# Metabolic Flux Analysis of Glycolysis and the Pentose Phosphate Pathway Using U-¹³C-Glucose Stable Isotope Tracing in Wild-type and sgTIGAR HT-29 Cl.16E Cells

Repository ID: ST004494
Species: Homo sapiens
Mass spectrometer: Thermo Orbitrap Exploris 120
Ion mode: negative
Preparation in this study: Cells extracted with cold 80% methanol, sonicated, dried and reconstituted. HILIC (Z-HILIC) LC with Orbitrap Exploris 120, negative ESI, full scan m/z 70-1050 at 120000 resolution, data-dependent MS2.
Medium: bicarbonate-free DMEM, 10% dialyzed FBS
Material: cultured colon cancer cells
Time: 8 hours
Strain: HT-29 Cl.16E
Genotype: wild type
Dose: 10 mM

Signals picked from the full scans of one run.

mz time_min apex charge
168.989 0.03 5.4e5 -
134.047 0.06 1.9e5 -
232.975 0.07 4.5e5 1
141.868 0.08 1.9e5 -
189.858 0.08 1.8e5 -
187.861 0.08 2.6e5 -
162.839 0.09 2.4e5 -
160.842 0.09 2.4e5 -
116.929 0.11 4.9e5 -
119.947 0.11 4.3e5 -
73.030 0.11 2.6e5 1
143.991 0.12 3.5e5 -
73.030 0.14 2.5e5 -
119.947 0.15 4.1e5 -
73.030 0.17 2.6e5 -
116.929 0.17 4.5e5 -
119.947 0.19 4.2e5 -
168.989 0.21 5.3e5 -
119.947 0.21 4.4e5 -
116.929 0.22 4.5e5 -
119.947 0.26 4.1e5 -
116.929 0.26 4.7e5 -
119.947 0.28 4.0e5 -
73.030 0.29 2.5e5 -
119.947 0.31 4.2e5 -
143.991 0.31 3.7e5 -
564.344 0.33 2.3e5 -
409.311 0.34 1.3e6 1
205.160 0.34 8.0e5 -
243.899 0.34 7.5e5 -
407.296 0.34 6.3e5 1
607.070 0.34 5.2e5 -
209.949 0.34 4.5e5 1
609.067 0.34 4.1e5 -
661.439 0.34 3.4e5 1
655.421 0.34 2.4e5 1
245.895 0.34 2.4e5 -
534.263 0.34 2.2e5 -
443.247 0.34 1.9e6 1
567.286 0.34 1.2e6 1
555.286 0.34 7.9e5 1
165.041 0.34 4.7e5 -
449.135 0.34 4.2e5 -
625.062 0.34 4.1e5 -
623.064 0.34 3.6e5 1
585.329 0.34 3.0e5 1
149.010 0.34 2.9e5 -
375.185 0.34 2.8e5 -
425.306 0.34 2.2e5 -
822.932 0.34 1.9e5 -
848.535 0.35 1.2e6 1
489.277 0.35 1.2e6 1
543.296 0.35 9.0e5 1
874.445 0.35 7.1e5 1
558.260 0.35 6.6e5 1
91.022 0.35 4.8e5 -
201.025 0.35 4.6e5 -
242.176 0.35 4.3e5 -
297.047 0.35 3.9e5 -
862.445 0.35 3.6e5 1
321.207 0.35 3.2e5 -
134.047 0.35 3.0e5 -
158.939 0.35 2.7e5 -
628.036 0.35 2.4e5 -
626.039 0.35 2.1e5 -
695.564 0.35 2.0e5 -
865.503 0.35 6.1e5 -
547.308 0.35 4.3e5 -
359.165 0.35 4.3e5 -
302.165 0.35 3.6e5 -
393.278 0.35 3.5e5 -
402.135 0.35 2.8e5 -
409.278 0.35 2.2e5 -
313.079 0.35 2.1e5 -
421.227 0.35 1.9e5 -
404.150 0.35 1.9e6 1
434.266 0.35 1.4e6 1
570.260 0.35 1.2e6 1
410.221 0.35 1.0e6 1
429.195 0.35 7.2e5 1
437.240 0.35 3.9e5 -
373.045 0.35 3.6e5 -
459.230 0.35 3.1e5 -
375.242 0.35 2.9e5 -
395.262 0.35 2.3e5 -
390.240 0.35 2.3e5 -
277.166 0.35 2.1e5 -
360.169 0.35 1.9e5 -
867.513 0.35 1.9e5 -
819.518 0.36 1.6e6 1
250.145 0.36 1.5e6 -
911.346 0.36 1.5e6 1
321.211 0.36 1.4e6 -
221.155 0.36 1.1e6 1
899.346 0.36 1.1e6 1
116.929 0.36 1.0e6 -
233.155 0.36 7.4e5 -
413.197 0.36 7.0e5 -
224.028 0.36 6.9e5 -
773.534 0.36 6.8e5 -
